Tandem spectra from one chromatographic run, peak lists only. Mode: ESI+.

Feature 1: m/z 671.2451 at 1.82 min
peak         MZ           int
--------------------------------------
1            116.9690     148
2            134.9798     32
3            195.0362     999
4            555.1419     53
5            593.0883     27
6            671.2532     769

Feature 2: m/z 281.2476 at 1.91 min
peak         MZ           int
--------------------------------------
1            71.0867      36
2            81.0676      153
3            84.0817      39
4            95.0784      166
5            125.0945     95
6            155.1094     159
7            157.1045     53
8            160.9978     216
9            263.2278     207
10           281.2457     999

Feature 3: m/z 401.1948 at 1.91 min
peak         MZ           int
--------------------------------------
1            289.0703     181
2            318.2145     24
3            319.1953     279
4            401.1942     999

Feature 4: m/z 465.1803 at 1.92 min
peak         MZ           int
--------------------------------------
1            117.0121     308
2            175.0139     75
3            195.0418     518
4            213.0520     999
5            224.1711     342
6            259.0221     551
7            387.1921     112
8            409.1274     461
9            456.8202     488

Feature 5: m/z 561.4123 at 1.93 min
peak         MZ           int
--------------------------------------
1            59.0640      5
2            104.1095     15
3            135.0240     9
4            161.9969     21
5            165.0320     24
6            190.0292     26
7            195.0357     6
8            208.0366     17
9            224.0507     7
10           232.9818     21
11           263.0505     8
12           281.1719     23
13           289.1737     8
14           290.0811     24
15           308.0852     34
16           309.0924     21
17           319.1904     28
18           354.0499     91
19           355.0545     39
20           502.2498     21
21           505.1418     5
22           561.4109     999

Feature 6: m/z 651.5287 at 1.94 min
peak         MZ           int
--------------------------------------
1            59.0610      16
2            59.0717      92
3            104.1079     36
4            163.1109     66
5            184.0721     162
6            219.1724     157
7            374.1866     24
8            457.1429     54
9            457.3329     67
10           510.3626     57
11           511.2202     57
12           533.3386     44
13           534.3311     29
14           539.2104     29
15           592.3573     61
16           595.2632     358
17           633.2689     48
18           633.3293     48
19           633.4482     32
20           651.5285     999

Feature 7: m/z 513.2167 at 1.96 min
peak         MZ           int
--------------------------------------
1            148.8830     32
2            184.0714     42
3            186.0764     25
4            232.9792     84
5            232.9946     28
6            250.9865     47
7            319.1901     45
8            457.1512     999
9            513.2157     595

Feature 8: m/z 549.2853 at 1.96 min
peak         MZ           int
--------------------------------------
1            59.0635      168
2            59.0880      6
3            104.1106     13
4            105.1125     10
5            184.0715     45
6            185.0797     9
7            229.0013     14
8            435.1760     25
9            490.2527     10
10           493.2714     7
11           531.3599     22
12           549.2869     999

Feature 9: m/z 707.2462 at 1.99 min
peak         MZ           int
--------------------------------------
1            217.0221     66
2            232.9807     40
3            324.9143     124
4            427.0091     310
5            455.7072     34
6            457.1540     999
7            513.2078     291
8            513.2335     172
9            513.3533     24
10           707.2504     733

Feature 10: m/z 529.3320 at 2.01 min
peak         MZ           int
--------------------------------------
1            86.0994      15
2            104.1071     123
3            162.9443     23
4            184.0758     21
5            192.9573     11
6            240.1035     64
7            260.9183     13
8            296.0570     7
9            316.9567     21
10           327.2850     75
11           433.2676     25
12           445.2310     25
13           473.1306     26
14           492.2820     17
15           492.3468     143
16           492.3635     42
17           499.7917     48
18           529.3315     999

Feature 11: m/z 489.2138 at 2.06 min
peak         MZ           int
--------------------------------------
1            129.0097     26
2            147.0207     156
3            175.0156     24
4            241.0653     35
5            294.9979     25
6            321.0302     364
7            347.0879     30
8            377.0926     999
9            377.1338     28
10           433.1549     525
11           489.2124     446

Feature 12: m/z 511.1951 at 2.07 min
peak         MZ           int
--------------------------------------
1            86.0980      27
2            104.1087     227
3            125.0006     52
4            166.0688     49
5            184.0734     999
6            185.0790     181
7            327.2974     32
8            328.2857     72
9            390.9712     145
10           433.2777     37
11           434.2839     27
12           450.9969     96
13           455.1353     639
14           492.3441     282
15           493.3493     300
16           511.2000     762

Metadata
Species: Homo sapiens
Method: QTOF positive mode
Material: plasma
Study: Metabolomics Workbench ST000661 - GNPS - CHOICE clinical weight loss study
